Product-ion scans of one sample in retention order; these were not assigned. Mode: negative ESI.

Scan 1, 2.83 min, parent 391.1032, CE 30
```text
208.120 : 100.0
155.092 : 7.8
105.046 : 4.1
```

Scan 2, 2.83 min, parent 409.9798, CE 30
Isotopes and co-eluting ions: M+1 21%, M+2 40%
```text
374.180 : 100.0
195.969 : 90.5
124.043 : 28.8
159.060 : 16.3
125.947 : 14.5
```

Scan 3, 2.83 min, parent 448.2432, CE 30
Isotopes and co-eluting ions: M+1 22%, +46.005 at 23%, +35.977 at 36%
```text
337.184 : 100.0
```

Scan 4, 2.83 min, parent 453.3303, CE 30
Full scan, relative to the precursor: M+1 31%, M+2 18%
```text
145.060 : 100.0
187.063 : 69.9
116.065 : 41.3
```

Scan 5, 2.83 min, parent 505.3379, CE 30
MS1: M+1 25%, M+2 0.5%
```text
505.340 : 100.0
403.263 : 2.6
152.998 : 2.4
255.227 : 2.1
237.059 : 1.4
267.263 : 1.2
180.072 : 1.0
421.273 : 0.8
78.960 : 0.7
```

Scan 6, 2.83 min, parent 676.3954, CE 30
```text
638.157 : 100.0
640.139 : 84.7
562.141 : 72.2
640.168 : 61.6
626.397 : 61.0
596.175 : 59.5
640.214 : 30.8
626.364 : 30.5
626.424 : 30.5
551.169 : 28.6
```

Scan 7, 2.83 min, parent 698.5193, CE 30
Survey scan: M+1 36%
```text
698.523 : 100.0
648.214 : 2.4
648.419 : 1.0
181.032 : 0.7
```

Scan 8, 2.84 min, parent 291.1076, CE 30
```text
122.077 : 100.0
129.021 : 29.4
107.048 : 26.8
```

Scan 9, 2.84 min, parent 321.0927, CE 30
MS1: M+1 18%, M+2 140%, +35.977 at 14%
```text
178.975 : 100.0
46.997 : 59.8
59.011 : 57.4
124.044 : 13.9
```

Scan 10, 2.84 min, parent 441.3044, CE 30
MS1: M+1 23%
```text
441.305 : 100.0
436.289 : 37.3
116.071 : 36.3
129.101 : 27.1
422.854 : 20.4
397.308 : 15.8
284.234 : 10.0
239.242 : 9.2
130.091 : 3.4
229.168 : 3.0
```

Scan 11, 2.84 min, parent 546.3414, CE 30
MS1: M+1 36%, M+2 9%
```text
327.233 : 100.0
494.360 : 57.8
283.242 : 44.3
218.100 : 16.0
496.356 : 14.5
510.217 : 14.0
236.115 : 8.7
510.193 : 7.3
494.383 : 7.2
510.268 : 4.9
```

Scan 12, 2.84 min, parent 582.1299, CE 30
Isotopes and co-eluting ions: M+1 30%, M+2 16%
```text
124.039 : 100.0
173.002 : 71.4
129.013 : 64.8
158.027 : 62.8
408.119 : 47.7
206.989 : 19.3
508.340 : 16.9
283.076 : 13.9
582.122 : 13.0
120.011 : 8.2
```

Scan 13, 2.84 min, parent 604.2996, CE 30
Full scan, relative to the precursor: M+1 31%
```text
552.306 : 100.0
327.230 : 77.0
554.316 : 63.8
283.241 : 20.9
329.242 : 14.3
329.252 : 12.3
510.209 : 11.5
283.257 : 8.5
242.083 : 7.9
130.887 : 5.2
```

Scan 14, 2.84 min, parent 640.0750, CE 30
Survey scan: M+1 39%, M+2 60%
```text
604.100 : 100.0
553.097 : 49.0
604.281 : 29.2
640.067 : 11.7
622.063 : 6.6
612.085 : 6.5
341.021 : 6.1
267.026 : 5.4
305.040 : 5.2
553.158 : 4.7
```

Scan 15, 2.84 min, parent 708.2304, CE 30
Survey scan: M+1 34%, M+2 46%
```text
146.866 : 100.0
658.240 : 94.9
622.269 : 43.1
656.235 : 35.4
620.262 : 29.5
310.042 : 10.4
658.276 : 7.6
144.870 : 3.6
```

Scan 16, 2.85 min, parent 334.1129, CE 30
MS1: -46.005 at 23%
```text
254.009 : 100.0
```

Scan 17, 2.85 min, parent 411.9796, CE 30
```text
142.969 : 100.0
376.195 : 97.3
144.972 : 90.6
96.007 : 32.8
195.981 : 23.4
125.950 : 18.8
```

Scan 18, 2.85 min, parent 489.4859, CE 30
```text
140.973 : 100.0
301.974 : 62.1
142.969 : 36.6
195.970 : 35.7
453.186 : 32.6
248.975 : 32.2
248.997 : 32.2
426.187 : 21.1
195.984 : 14.3
193.985 : 14.2
```

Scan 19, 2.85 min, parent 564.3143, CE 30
```text
349.274 : 100.0
526.233 : 30.7
490.337 : 29.6
```

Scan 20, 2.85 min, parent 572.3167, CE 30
```text
522.379 : 100.0
522.349 : 57.9
301.213 : 54.0
303.235 : 30.1
297.277 : 15.9
522.309 : 15.8
520.336 : 15.8
301.230 : 12.0
144.972 : 11.1
257.220 : 11.1
```

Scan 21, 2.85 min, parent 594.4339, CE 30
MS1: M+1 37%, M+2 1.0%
```text
257.224 : 100.0
520.389 : 75.9
301.232 : 57.7
301.196 : 43.3
```

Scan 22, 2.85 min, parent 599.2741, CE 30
```text
328.235 : 100.0
547.344 : 81.6
327.234 : 46.1
284.245 : 23.0
283.239 : 9.2
330.250 : 9.1
549.354 : 8.8
563.286 : 7.0
218.107 : 4.5
502.284 : 4.0
```

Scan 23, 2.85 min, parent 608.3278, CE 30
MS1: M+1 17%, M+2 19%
```text
556.338 : 100.0
558.361 : 48.4
331.257 : 46.9
331.272 : 30.9
558.445 : 28.4
520.313 : 25.8
558.334 : 20.0
242.077 : 19.8
333.264 : 15.5
558.418 : 13.4
```

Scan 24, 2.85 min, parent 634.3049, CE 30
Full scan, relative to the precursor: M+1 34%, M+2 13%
```text
546.339 : 100.0
327.232 : 77.3
548.346 : 7.3
283.241 : 6.5
501.283 : 6.4
329.253 : 5.6
```

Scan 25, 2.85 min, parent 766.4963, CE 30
```text
692.463 : 100.0
716.484 : 62.4
716.187 : 23.1
716.542 : 18.5
224.070 : 10.3
730.365 : 9.3
716.451 : 9.2
548.368 : 8.1
716.509 : 6.9
92.927 : 6.7
```

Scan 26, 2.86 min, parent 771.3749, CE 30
```text
690.393 : 100.0
505.262 : 32.2
721.514 : 14.8
708.391 : 8.8
```

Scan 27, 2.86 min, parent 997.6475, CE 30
```text
436.293 : 100.0
436.270 : 92.3
```

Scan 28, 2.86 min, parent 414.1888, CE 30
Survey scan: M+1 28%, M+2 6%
```text
334.177 : 100.0
147.119 : 74.7
162.054 : 65.3
171.111 : 62.6
214.125 : 20.0
136.077 : 16.0
42.000 : 13.3
```

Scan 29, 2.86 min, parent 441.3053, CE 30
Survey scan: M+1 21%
```text
441.305 : 100.0
397.320 : 30.8
116.071 : 15.3
194.114 : 9.0
228.171 : 5.8
130.091 : 4.4
129.106 : 4.4
194.108 : 3.6
```

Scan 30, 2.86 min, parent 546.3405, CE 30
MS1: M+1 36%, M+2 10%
```text
327.233 : 100.0
494.359 : 49.3
283.240 : 40.6
218.105 : 23.0
236.111 : 9.5
510.204 : 7.8
229.194 : 7.3
546.345 : 6.3
496.367 : 5.7
546.332 : 4.9
```

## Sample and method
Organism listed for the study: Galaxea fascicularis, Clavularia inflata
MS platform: ABI Sciex 6600 TripleTOF
Study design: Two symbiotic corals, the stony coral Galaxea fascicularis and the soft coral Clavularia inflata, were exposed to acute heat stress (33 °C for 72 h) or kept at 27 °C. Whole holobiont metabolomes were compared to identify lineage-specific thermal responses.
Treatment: heat stress (33 °C)
Method: HILIC, negative mode
Time: 72 h
Material: whole coral holobiont
Sample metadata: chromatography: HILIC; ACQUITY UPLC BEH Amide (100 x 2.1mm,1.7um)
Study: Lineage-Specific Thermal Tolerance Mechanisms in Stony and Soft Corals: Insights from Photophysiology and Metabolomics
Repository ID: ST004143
